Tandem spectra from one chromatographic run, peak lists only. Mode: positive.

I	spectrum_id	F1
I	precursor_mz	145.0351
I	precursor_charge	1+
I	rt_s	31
# M/Z I
84.9597 17
97.0076 11
102.9702 4
121.9663 11
122.0191 100
$$$$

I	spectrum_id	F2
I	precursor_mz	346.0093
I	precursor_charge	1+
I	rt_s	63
# M/Z I
70.0653 18
72.9373 11
90.9475 10
99.9475 5
112.0994 100
114.9351 6
116.9509 6
125.9609 5
130.9666 5
132.9458 5
174.0086 10
243.0056 14
302.0182 39
$$$$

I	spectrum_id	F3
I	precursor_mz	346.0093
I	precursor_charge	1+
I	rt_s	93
# M/Z I
70.0654 18
71.9297 4
72.9374 6
90.9475 12
112.0994 100
114.9350 14
116.9505 13
132.9453 5
174.0085 6
243.0063 10
302.0185 38
$$$$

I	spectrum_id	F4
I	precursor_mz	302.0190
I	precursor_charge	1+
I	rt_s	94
# M/Z I
70.0654 35
71.9294 7
72.9374 8
90.9477 10
99.0916 4
99.9479 5
108.9579 5
110.9977 5
112.0995 100
114.9348 10
116.9502 10
126.0083 5
157.0052 4
217.0271 5
243.0044 4
302.0187 17
$$$$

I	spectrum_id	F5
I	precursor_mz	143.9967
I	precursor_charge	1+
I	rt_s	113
# M/Z I
62.9293 8
84.9598 100
97.0076 22
102.9482 5
102.9703 25
120.0236 44
120.9808 11
121.9661 45
122.0191 85
$$$$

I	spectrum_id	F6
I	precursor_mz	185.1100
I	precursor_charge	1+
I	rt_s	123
# M/Z I
69.0703 6
78.9588 5
84.9598 100
102.9702 13
120.9649 8
120.9806 10
143.9970 9
162.0072 31
$$$$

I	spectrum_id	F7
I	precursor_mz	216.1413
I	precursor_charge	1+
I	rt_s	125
# M/Z I
80.9479 6
92.0525 17
92.8998 5
133.9272 20
147.0397 4
151.9374 63
174.9535 4
176.1462 8
198.1851 7
216.1416 100
$$$$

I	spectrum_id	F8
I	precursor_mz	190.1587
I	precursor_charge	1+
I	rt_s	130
# M/Z I
81.8970 5
96.1032 5
149.0234 30
149.9397 7
163.1713 6
166.9886 5
167.9510 26
190.1591 100
$$$$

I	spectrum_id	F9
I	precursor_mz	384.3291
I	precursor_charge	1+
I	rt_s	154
# M/Z I
55.0545 8
78.1099 8
92.0526 16
285.1142 8
384.3276 100
$$$$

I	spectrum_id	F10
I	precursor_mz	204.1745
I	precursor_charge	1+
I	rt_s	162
# M/Z I
72.9372 4
113.9636 100
131.9741 53
154.9902 9
204.1746 73
$$$$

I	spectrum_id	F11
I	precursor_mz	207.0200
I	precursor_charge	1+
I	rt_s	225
# M/Z I
115.9640 100
133.9747 33
165.9911 8
184.0009 13
$$$$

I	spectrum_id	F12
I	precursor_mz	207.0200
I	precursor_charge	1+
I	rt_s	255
# M/Z I
115.9640 100
133.9745 39
165.9914 4
184.0011 10
$$$$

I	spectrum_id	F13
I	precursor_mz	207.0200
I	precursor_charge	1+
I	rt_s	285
# M/Z I
115.9640 100
133.9747 42
184.0010 12
$$$$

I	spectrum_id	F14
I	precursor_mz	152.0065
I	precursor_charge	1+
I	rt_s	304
# M/Z I
56.9735 4
59.9696 4
78.9992 11
88.0043 100
89.0017 7
97.0095 87
98.0069 6
100.0139 26
111.0201 6
115.9640 10
138.9800 9
141.1133 5
$$$$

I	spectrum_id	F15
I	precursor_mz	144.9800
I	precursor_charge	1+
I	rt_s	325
# M/Z I
62.9295 21
103.9555 11
121.9661 100
$$$$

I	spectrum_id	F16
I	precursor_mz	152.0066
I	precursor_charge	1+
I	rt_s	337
# M/Z I
88.0043 100
89.0017 6
97.0095 69
98.0071 4
100.0140 8
111.0202 11
115.9638 25
133.9743 7
138.9796 8
$$$$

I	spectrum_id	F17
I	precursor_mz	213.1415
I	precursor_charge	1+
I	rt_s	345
# M/Z I
90.9032 9
129.0477 15
131.9296 36
145.0427 19
149.9404 100
167.9508 6
172.9563 6
195.1310 14
197.1108 7
213.1415 58
$$$$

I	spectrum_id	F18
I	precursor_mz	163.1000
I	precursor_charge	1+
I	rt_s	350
# M/Z I
71.9296 4
72.9373 27
90.9477 11
108.9583 4
113.9636 75
121.9660 8
122.0709 4
131.9742 44
139.9765 4
140.9907 9
163.0975 100
$$$$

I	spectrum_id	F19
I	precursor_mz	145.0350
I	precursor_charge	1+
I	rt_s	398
# M/Z I
62.9294 6
84.9598 10
97.0075 10
121.9661 33
122.0191 100
$$$$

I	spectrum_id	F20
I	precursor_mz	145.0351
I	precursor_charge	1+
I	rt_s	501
# M/Z I
84.9597 16
97.0078 7
121.9658 10
122.0192 100
$$$$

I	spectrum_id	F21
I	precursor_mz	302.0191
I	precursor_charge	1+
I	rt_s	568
# M/Z I
70.0655 11
71.9297 10
72.9374 10
82.0785 5
90.9476 8
112.0995 100
114.9352 7
140.9975 6
168.0593 6
$$$$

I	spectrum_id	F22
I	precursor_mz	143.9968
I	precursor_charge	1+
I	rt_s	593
# M/Z I
62.9295 6
78.9971 5
84.9598 100
97.0077 21
102.9481 5
102.9702 23
120.0236 45
120.9812 11
121.9661 34
122.0192 80
$$$$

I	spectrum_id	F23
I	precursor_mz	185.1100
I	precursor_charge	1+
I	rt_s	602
# M/Z I
73.0300 6
80.0236 5
81.0843 7
84.9598 100
102.9700 28
109.0537 6
120.9647 14
120.9808 7
143.9969 10
162.0074 37
$$$$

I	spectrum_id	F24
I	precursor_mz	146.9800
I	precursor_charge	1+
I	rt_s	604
# M/Z I
64.9275 22
105.9537 9
119.0856 5
123.9643 100
124.0150 39
128.9506 5
130.0288 5
$$$$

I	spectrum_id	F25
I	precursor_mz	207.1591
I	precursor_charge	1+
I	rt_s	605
# M/Z I
84.9597 100
102.9704 23
115.9644 11
120.9806 10
125.9861 14
143.9968 34
149.0594 13
162.0074 4
$$$$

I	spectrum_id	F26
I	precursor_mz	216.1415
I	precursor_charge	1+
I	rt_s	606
# M/Z I
80.9479 4
86.1060 4
92.0525 14
92.9003 4
121.0282 4
133.9272 22
151.9376 85
169.9500 4
176.1462 8
216.1416 100
$$$$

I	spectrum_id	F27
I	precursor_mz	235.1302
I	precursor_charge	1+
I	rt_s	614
# M/Z I
51.9584 6
117.9548 6
151.1460 6
152.9324 7
160.0767 6
160.0902 6
160.1628 7
163.0747 6
170.9428 8
188.9244 8
193.9305 34
211.9404 45
235.1303 100
$$$$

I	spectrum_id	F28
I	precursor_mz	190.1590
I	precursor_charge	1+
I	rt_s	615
# M/Z I
81.8934 4
89.8665 4
112.0647 4
149.0235 27
149.9403 9
167.9508 21
172.9993 4
190.1590 100
$$$$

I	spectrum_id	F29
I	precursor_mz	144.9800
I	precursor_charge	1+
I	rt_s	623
# M/Z I
62.9295 20
103.9556 10
121.9662 100
$$$$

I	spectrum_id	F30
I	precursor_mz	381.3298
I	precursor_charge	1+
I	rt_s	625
# M/Z I
129.0479 22
134.9797 3
145.0427 26
195.1047 4
287.8568 4
287.9349 3
288.9615 4
304.9948 4
350.9790 4
381.3302 100
$$$$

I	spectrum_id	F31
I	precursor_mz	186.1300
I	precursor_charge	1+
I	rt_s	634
# M/Z I
61.9925 2
88.0216 11
103.9560 2
120.9646 5
121.9666 6
122.9642 5
186.1278 100
$$$$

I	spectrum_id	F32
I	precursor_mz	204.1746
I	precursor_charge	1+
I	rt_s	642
# M/Z I
72.9373 9
113.9637 100
131.9743 49
154.9903 10
187.1476 9
204.1746 71
$$$$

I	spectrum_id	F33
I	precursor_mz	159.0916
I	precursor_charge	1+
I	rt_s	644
# M/Z I
102.0912 7
154.0155 6
159.0901 100
$$$$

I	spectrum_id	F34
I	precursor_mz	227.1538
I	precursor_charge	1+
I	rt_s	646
# M/Z I
53.0508 6
84.0326 4
102.9807 4
227.1541 100
$$$$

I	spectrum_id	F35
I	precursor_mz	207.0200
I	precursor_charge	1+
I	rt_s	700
# M/Z I
115.9640 100
133.9744 41
165.9907 8
184.0010 12
$$$$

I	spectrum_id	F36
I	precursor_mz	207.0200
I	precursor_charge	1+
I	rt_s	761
# M/Z I
115.9640 100
133.9745 37
165.9907 9
184.0010 11
$$$$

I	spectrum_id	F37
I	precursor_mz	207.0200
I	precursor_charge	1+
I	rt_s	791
# M/Z I
115.9640 100
133.9747 43
165.9908 4
184.0016 14
$$$$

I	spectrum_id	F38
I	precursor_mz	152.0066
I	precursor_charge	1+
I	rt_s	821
# M/Z I
78.0176 14
88.0042 100
97.0094 69
$$$$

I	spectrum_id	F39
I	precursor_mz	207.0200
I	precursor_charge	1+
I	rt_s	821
# M/Z I
115.9640 100
133.9746 50
156.9902 4
165.9906 10
184.0016 11
$$$$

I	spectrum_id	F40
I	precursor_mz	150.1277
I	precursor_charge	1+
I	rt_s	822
# M/Z I
95.0797 3
150.1277 100
$$$$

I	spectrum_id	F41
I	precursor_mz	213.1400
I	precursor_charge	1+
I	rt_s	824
# M/Z I
90.9033 10
129.0479 11
131.0269 6
131.9299 45
145.0426 23
149.9403 100
167.9508 5
195.1307 6
213.1415 62
$$$$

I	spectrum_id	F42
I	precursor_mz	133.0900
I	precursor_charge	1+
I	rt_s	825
# M/Z I
64.9275 14
64.9633 10
72.8894 11
76.0642 11
89.0596 100
92.8997 13
98.0071 28
$$$$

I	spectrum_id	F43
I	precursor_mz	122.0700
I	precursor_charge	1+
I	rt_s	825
# M/Z I
79.0544 2
81.0449 5
94.0650 5
107.0726 1
122.0712 100
$$$$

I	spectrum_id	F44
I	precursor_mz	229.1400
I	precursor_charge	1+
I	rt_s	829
# M/Z I
148.0868 5
153.1386 5
211.1261 100
212.1293 8
229.1380 18
$$$$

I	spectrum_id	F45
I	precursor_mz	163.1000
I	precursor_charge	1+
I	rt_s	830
# M/Z I
72.9374 27
90.9476 12
108.9582 3
113.9636 77
121.9662 6
122.0712 4
123.0918 4
131.9742 41
140.9908 7
163.0976 100
$$$$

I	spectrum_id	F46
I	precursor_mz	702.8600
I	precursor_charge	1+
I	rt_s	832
# M/Z I
90.9765 45
158.9639 48
226.9515 100
294.9396 4
362.9240 5
$$$$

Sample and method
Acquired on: Q Exactive
Run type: blank
Method: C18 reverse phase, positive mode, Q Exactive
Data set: ONR Primary - Rat - plasma
